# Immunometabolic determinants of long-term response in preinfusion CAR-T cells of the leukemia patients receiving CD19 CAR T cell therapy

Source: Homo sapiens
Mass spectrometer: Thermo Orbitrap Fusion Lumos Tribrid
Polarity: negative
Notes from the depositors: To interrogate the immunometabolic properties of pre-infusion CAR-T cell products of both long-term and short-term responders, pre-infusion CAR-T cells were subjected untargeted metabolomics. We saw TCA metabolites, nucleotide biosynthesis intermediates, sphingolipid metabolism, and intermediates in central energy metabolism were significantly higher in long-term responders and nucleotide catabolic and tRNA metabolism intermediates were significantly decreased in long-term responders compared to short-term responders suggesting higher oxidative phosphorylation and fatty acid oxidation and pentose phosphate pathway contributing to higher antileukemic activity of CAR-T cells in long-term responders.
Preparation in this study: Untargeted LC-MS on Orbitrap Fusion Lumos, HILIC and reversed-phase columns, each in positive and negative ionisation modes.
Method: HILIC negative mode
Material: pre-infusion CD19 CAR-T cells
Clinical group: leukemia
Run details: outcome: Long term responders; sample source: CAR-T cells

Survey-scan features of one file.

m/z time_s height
519.1867 442 3.7e4
102.0097 442 3.1e4
124.0040 442 2.9e4
415.0278 442 2.9e4
115.0513 443 8.3e4
317.0644 443 5.2e4
519.0131 443 3.5e4
335.0687 443 3.0e4
122.9758 444 1.7e5
202.1089 444 8.2e4
141.0103 444 7.3e4
125.0433 444 4.1e4
248.9731 445 2.6e5
72.9931 445 1.9e5
95.0251 445 1.2e5
202.0481 445 1.3e5
291.0072 446 3.0e4
440.9492 446 8.3e4
518.8718 447 3.2e4
116.0254 447 2.1e5
358.9460 447 2.0e5
129.0557 447 1.6e5
91.0302 447 1.3e5
440.8947 447 7.2e4
157.9706 447 4.7e4
436.8687 447 3.5e4
192.9902 447 3.0e4
73.0295 448 1.5e5
108.0125 448 1.2e5
190.0155 448 1.0e5
281.9776 448 3.4e4
202.0993 449 1.4e5
418.9672 449 4.6e4
201.6855 449 1.7e5
202.0552 449 1.5e5
202.0485 449 1.4e5
202.1058 449 1.1e5
119.9470 449 6.4e4
500.9158 449 6.2e4
236.9528 449 5.6e4
442.9489 449 5.2e4
478.9337 449 3.9e4
176.9293 449 3.2e4
213.0171 449 3.1e4
419.9134 449 3.0e4
73.0294 450 1.5e5
91.0301 451 1.3e5
112.9992 452 2.4e5
202.0516 452 3.5e4
227.0673 452 3.2e4
236.9994 452 2.9e4
276.9427 453 1.5e5
396.9306 453 1.2e5
358.8916 453 8.7e4
139.0013 453 7.1e4
300.9918 453 4.6e4
215.0172 453 4.2e4
336.9097 453 1.8e5
202.0996 453 1.6e5
418.9129 453 1.2e5
336.9641 453 1.1e5
141.0221 453 9.4e4
414.8871 453 9.4e4
201.6826 453 8.0e4
202.0479 453 7.6e4
194.9399 453 6.4e4
360.9458 453 5.1e4
496.8901 453 4.1e4
496.8354 453 3.8e4
260.9752 453 2.9e4
200.9871 453 2.9e4
279.0096 454 5.2e4
115.0400 455 2.0e5
133.0142 455 1.7e5
170.0435 456 4.4e4
99.0087 457 8.7e4
275.0538 457 3.4e4
141.0224 457 1.0e5
257.0277 458 1.2e5
88.0404 458 1.1e5
130.0509 458 2.1e5
212.0537 458 7.9e4
337.9096 458 3.2e4
129.0557 459 1.5e5
175.0247 459 9.0e4
91.0301 459 1.4e5
141.0230 459 7.1e4
124.0039 460 3.1e4
278.9974 460 7.0e4
202.0519 460 5.5e4
226.0846 460 3.8e4
300.1215 460 3.4e4
212.0652 461 3.9e4
92.9281 461 3.7e4
202.0550 462 6.7e4
186.0885 462 3.2e4
215.0172 463 3.4e4
91.0302 463 1.5e5
202.0482 464 6.7e4
129.0557 464 1.5e5
254.9065 464 1.1e5
314.8733 464 9.4e4
133.0142 465 1.8e5
175.0247 465 1.2e5
338.9639 465 1.1e5
99.0087 465 9.8e4
396.8763 465 7.0e4
516.8097 466 3.9e4
194.9062 466 5.1e4
438.9233 466 4.4e4
392.8508 466 4.2e4
332.8839 467 6.1e4
274.8802 467 3.6e4
358.9746 467 3.1e4
165.0404 467 3.5e4
398.9304 468 5.6e4
257.0278 469 8.6e4
139.0012 469 4.8e4
252.9785 470 6.4e4
328.9587 470 5.4e4
494.8280 470 3.1e4
202.1138 470 3.1e4
124.1219 470 3.2e5
474.8536 471 6.8e4
286.9506 471 5.3e4
211.9306 471 3.3e4
376.8921 471 3.1e4
203.0282 471 3.1e4
200.0547 471 1.4e5
453.1227 471 8.1e4
456.8432 471 5.1e4
94.9806 472 2.9e5
91.0301 472 1.4e5
430.1565 472 1.0e5
374.0938 472 2.7e5
292.0161 472 1.4e5
268.9011 472 3.7e4
369.9934 472 3.2e4
72.9931 473 1.7e5
73.0295 473 2.8e5
236.1055 473 2.9e4
124.1219 474 3.0e5
345.0794 474 5.8e4
375.0971 474 3.3e4
232.9745 474 6.0e4
260.9968 474 3.4e4
221.1545 474 3.3e4
129.0557 475 1.7e5
343.0941 475 4.6e4
215.0922 475 3.3e4
173.0336 475 2.9e4
242.1761 475 4.5e4
99.0451 475 3.6e4
202.0963 476 2.8e5
201.6861 476 2.3e5
73.0295 476 2.2e5
401.0758 476 2.1e5
765.2293 476 1.8e5
415.1095 476 1.8e5
202.1026 476 1.7e5
91.0302 476 1.5e5
201.3523 476 1.5e5
202.8092 476 1.4e5
202.0527 476 1.4e5
439.0860 476 1.3e5
417.1251 476 1.3e5
406.1094 476 1.2e5
202.1088 476 1.1e5
705.2081 476 1.1e5
202.0456 476 9.6e4
201.0712 476 9.4e4
587.1598 476 9.1e4
455.1021 476 9.0e4
565.1363 476 8.3e4
387.1146 476 6.8e4
89.8136 476 6.7e4
653.2156 476 6.5e4
539.0199 476 6.4e4
383.0654 476 5.2e4
543.0459 476 5.0e4
579.0126 476 4.9e4
287.9762 476 4.3e4
431.1404 476 4.2e4
481.1179 476 4.2e4
557.0306 476 3.8e4
221.0663 476 3.1e4
198.9928 476 2.8e4
461.0426 476 1.9e5
115.0400 476 1.7e5
459.1357 476 1.2e5
399.1141 476 8.0e4
178.2927 476 7.1e4
429.1250 476 4.3e4
719.2023 476 4.0e4
587.1185 476 3.7e4
445.1196 476 3.1e4
94.9806 477 2.9e5
112.9992 477 2.6e5
133.0142 477 1.4e5
98.0247 477 1.3e5
